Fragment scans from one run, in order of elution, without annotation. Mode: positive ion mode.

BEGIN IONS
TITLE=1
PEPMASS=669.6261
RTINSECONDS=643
371.3588 100
370.3554 85
669.6257 66
372.3621 48
369.3517 23
END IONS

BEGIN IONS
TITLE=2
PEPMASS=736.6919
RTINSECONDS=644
736.6910 100
88.1137 74
701.5778 14
88.0759 9
431.2775 9
334.1629 4
683.5729 3
701.5428 3
369.3529 3
END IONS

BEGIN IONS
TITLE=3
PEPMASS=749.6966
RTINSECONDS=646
749.7056 100
100.1149 25
369.3455 17
320.2049 11
369.3644 8
321.1995 6
319.1804 5
101.1170 4
83.0869 3
175.1643 2
319.1910 2
55.0568 1
175.1465 1
END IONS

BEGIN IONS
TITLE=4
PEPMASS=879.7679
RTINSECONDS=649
606.5528 100
578.5214 96
580.5363 93
577.5181 66
579.5334 63
605.5496 61
862.7943 5
END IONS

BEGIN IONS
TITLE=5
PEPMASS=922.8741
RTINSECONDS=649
922.8654 100
909.7914 16
88.1131 9
578.5276 5
605.5497 3
606.5638 3
579.5388 3
577.5250 3
580.5385 2
649.5356 2
862.8021 2
603.5142 2
625.5244 2
623.5891 1
623.5104 1
607.5569 1
592.5453 1
575.4914 1
59.0624 1
627.5327 1
625.4908 1
END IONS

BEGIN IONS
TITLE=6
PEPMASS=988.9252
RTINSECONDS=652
988.9182 100
102.1284 11
88.1139 2
871.7781 1
100.1148 1
970.9094 1
985.7049 1
971.8095 1
605.5626 1
643.5980 1
985.7424 1
971.8523 1
872.7682 1
END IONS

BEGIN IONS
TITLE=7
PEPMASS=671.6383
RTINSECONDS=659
371.3584 100
370.3546 78
671.6409 59
372.3623 41
369.3520 23
END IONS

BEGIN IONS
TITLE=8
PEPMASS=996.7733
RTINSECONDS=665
996.7842 100
938.8197 26
979.8568 14
699.6252 14
911.8103 13
675.6291 11
701.6403 10
911.7867 7
599.4951 7
597.4910 6
979.7079 6
625.5036 4
723.6399 3
627.5354 3
673.6050 3
697.5947 3
938.7856 3
979.7485 2
697.6247 2
993.6078 2
943.5671 2
655.4730 2
601.5022 2
919.5535 1
911.7532 1
876.5245 1
673.6355 1
993.7219 1
END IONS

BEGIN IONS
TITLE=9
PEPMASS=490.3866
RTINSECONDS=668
490.3842 100
100.1135 65
370.3561 13
88.1166 8
102.1316 3
83.0870 3
83.0825 3
279.1690 3
END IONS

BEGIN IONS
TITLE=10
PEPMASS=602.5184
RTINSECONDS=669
602.5165 100
88.1122 37
134.0919 4
416.2429 4
133.0846 2
END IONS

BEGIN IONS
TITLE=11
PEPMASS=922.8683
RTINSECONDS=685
922.8623 100
649.6013 28
651.5995 11
677.6414 9
663.6285 6
551.5056 6
623.5721 6
369.3511 6
523.4672 6
601.5228 5
837.6915 5
537.4941 4
577.5154 4
635.6102 3
649.5093 3
905.7313 2
705.6790 2
905.8153 2
579.5359 2
622.6245 2
565.5144 2
625.5316 2
623.4913 2
860.6587 2
621.5963 2
495.4482 1
355.3334 1
862.7820 1
END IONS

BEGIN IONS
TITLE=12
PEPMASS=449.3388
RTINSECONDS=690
449.3417 100
59.0635 44
102.1296 4
88.1133 4
387.0836 2
END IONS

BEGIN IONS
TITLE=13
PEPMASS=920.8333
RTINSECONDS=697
623.5767 100
920.8436 99
647.5757 23
647.6335 10
369.3544 7
END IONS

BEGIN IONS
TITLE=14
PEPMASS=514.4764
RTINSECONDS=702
88.1132 100
413.2648 74
329.2080 12
497.3715 8
328.2040 7
102.1294 7
116.1418 6
133.0868 5
END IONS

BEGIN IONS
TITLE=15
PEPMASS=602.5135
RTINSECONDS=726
88.1136 100
417.2605 24
416.2576 16
212.1176 10
525.2113 8
537.2584 7
585.4434 7
415.2537 7
567.4370 5
133.0860 5
END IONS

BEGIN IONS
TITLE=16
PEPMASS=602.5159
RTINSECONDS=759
88.1135 100
417.2603 15
416.2616 11
212.1194 11
537.2528 8
525.2199 6
415.2518 5
585.4399 5
177.1098 4
END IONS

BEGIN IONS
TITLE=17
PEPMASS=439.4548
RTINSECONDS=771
88.1132 100
439.4599 84
102.1266 15
352.3534 15
357.1448 13
352.2103 6
352.2389 4
END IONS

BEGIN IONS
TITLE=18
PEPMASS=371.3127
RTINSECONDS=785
371.3169 100
88.1138 52
129.0554 40
59.0629 33
102.1293 21
241.1799 17
268.2629 16
266.9958 16
355.0740 14
259.1907 12
310.9546 12
111.0455 12
101.0593 11
354.2289 11
311.1285 11
147.0633 10
284.1623 8
354.3749 7
311.0475 6
251.9728 5
107.9656 5
73.0462 4
103.1309 4
251.0580 4
100.1094 4
55.0575 4
206.9638 4
89.1196 4
END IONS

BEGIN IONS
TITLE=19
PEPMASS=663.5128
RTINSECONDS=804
607.3893 100
495.2654 86
576.4172 79
551.3267 66
562.4017 44
439.2010 20
102.1289 17
88.1142 7
383.1360 7
END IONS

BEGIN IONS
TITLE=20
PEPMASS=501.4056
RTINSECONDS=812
501.4052 100
88.1137 20
413.2649 18
102.1292 13
466.2854 4
441.2934 3
111.0932 3
441.1199 2
381.1893 2
441.2015 1
414.3196 1
232.9948 1
103.1308 1
END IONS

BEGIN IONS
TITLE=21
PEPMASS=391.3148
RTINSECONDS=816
149.0238 100
167.0342 12
279.1595 7
END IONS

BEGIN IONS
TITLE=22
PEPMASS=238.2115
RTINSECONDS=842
88.1133 100
238.2106 19
221.1536 9
196.1444 8
196.1063 5
END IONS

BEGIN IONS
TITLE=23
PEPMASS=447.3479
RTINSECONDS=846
365.1088 100
447.3435 94
149.0231 66
387.0837 15
167.0343 11
88.1142 10
348.3306 9
207.0257 8
387.0343 8
102.1276 7
85.1028 7
141.1655 7
343.0214 6
327.0031 6
307.1880 5
282.9747 5
165.0889 5
429.1001 5
267.1661 5
387.0202 5
203.0503 4
END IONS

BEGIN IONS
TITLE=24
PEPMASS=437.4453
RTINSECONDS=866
88.1135 100
437.4449 68
392.2876 29
377.1963 19
149.0233 17
256.9642 15
350.3422 14
377.2456 14
420.3231 9
150.0275 8
102.1277 7
377.1258 6
END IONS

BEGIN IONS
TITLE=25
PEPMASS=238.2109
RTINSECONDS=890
88.1136 100
196.1453 9
221.1540 8
84.0824 7
196.1095 6
154.0978 5
END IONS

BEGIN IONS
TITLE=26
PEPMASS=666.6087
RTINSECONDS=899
369.3515 100
666.6175 43
631.5356 4
END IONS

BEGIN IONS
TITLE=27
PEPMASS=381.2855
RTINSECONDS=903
102.1287 100
260.9584 88
280.0967 63
320.9453 52
88.1142 51
103.1314 40
261.0348 18
279.0940 18
321.0281 15
195.1222 15
259.9430 12
196.1241 12
321.2144 12
321.1119 12
217.0000 11
280.2001 11
280.1689 10
262.9763 9
238.9199 9
320.9171 8
235.1359 7
201.0453 7
269.0330 6
220.9181 6
321.0835 5
320.9982 5
321.0488 5
298.1504 5
END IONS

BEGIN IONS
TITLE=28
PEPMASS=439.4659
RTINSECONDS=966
88.1132 100
439.4606 65
352.3556 19
102.1292 12
379.2457 5
357.1993 4
END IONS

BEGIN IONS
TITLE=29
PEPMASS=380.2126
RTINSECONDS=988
102.1288 100
279.0934 71
380.2152 60
259.9388 27
88.1138 15
195.1225 13
363.3113 12
201.0460 8
319.9971 6
251.0482 5
319.8790 5
60.0845 4
END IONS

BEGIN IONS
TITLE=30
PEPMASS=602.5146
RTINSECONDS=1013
88.1132 100
212.1176 21
417.2577 17
416.2549 11
133.0853 5
385.3252 5
585.4341 4
END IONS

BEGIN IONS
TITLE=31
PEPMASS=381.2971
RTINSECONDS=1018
381.2974 100
260.9592 19
102.1289 13
280.0962 9
320.9434 8
88.1138 7
103.1320 4
321.1588 3
321.0118 3
216.9925 2
321.1984 2
279.0927 2
261.0254 2
201.0536 2
280.2013 2
238.9262 1
320.9801 1
321.0631 1
200.9710 1
220.9164 1
363.0037 1
216.9386 1
260.9113 1
298.9471 1
299.0172 1
END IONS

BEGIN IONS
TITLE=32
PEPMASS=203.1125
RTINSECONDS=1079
82.9992 100
143.0554 93
101.0092 76
203.1131 34
143.0180 14
161.0673 5
END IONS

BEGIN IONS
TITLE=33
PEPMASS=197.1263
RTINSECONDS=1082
155.0846 100
113.0357 76
136.9197 44
141.0899 28
56.9661 20
152.9261 20
155.1145 19
179.1269 14
155.0470 13
137.1010 12
113.0680 11
111.9830 11
57.0727 10
123.0791 9
154.9324 8
178.9342 7
154.9064 6
127.0868 6
114.9484 5
114.0939 5
112.1066 5
155.9756 5
154.1007 4
END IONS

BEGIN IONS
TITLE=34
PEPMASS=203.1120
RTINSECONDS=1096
82.9990 100
143.0551 84
101.0093 78
203.1129 39
143.0203 8
161.0662 6
111.0089 5
143.0876 4
END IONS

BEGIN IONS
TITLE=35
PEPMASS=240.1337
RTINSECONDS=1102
240.1355 100
127.0854 58
85.0423 26
180.9764 19
223.1151 18
149.0198 8
84.0833 8
177.0568 5
195.1258 5
198.0906 4
155.1186 3
222.1824 3
139.0832 3
156.1174 3
88.1190 2
END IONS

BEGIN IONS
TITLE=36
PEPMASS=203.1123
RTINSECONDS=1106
82.9991 100
143.0555 93
101.0085 79
203.1140 38
143.0191 20
161.0677 4
END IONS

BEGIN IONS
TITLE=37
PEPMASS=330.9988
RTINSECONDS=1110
98.9856 100
331.0012 92
314.1455 62
252.9983 43
176.9888 35
149.0246 29
91.0557 26
174.9898 22
150.0265 21
254.9942 17
206.0912 13
92.0584 12
210.9882 8
270.9881 7
205.0830 7
END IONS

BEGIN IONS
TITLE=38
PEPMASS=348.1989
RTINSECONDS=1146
331.0018 100
98.9853 45
348.2037 37
252.9987 25
176.9889 25
113.0614 23
254.9949 16
174.9934 11
88.1141 9
331.1792 8
100.1121 5
331.2494 5
313.2352 4
END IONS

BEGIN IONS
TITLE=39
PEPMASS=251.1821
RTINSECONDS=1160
149.0233 100
251.1802 45
177.0560 16
102.1284 14
121.0291 9
233.1171 5
149.0589 5
205.0863 4
88.1120 4
END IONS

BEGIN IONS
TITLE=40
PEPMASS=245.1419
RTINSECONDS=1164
245.1403 100
203.1386 25
185.0439 23
184.9725 21
128.9535 20
228.1234 20
124.9875 14
59.0634 13
88.1127 12
185.0945 10
100.1169 10
144.0645 9
98.9762 7
185.0142 7
210.1529 6
185.0818 5
96.9556 5
161.0928 5
157.0166 5
138.9996 3
228.2010 3
106.9640 3
119.0472 2
55.0576 2
186.9206 2
141.0380 2
END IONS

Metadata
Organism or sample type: Rattus norvegicus
Material: plasma
Method: RP LC-QTOF
Study: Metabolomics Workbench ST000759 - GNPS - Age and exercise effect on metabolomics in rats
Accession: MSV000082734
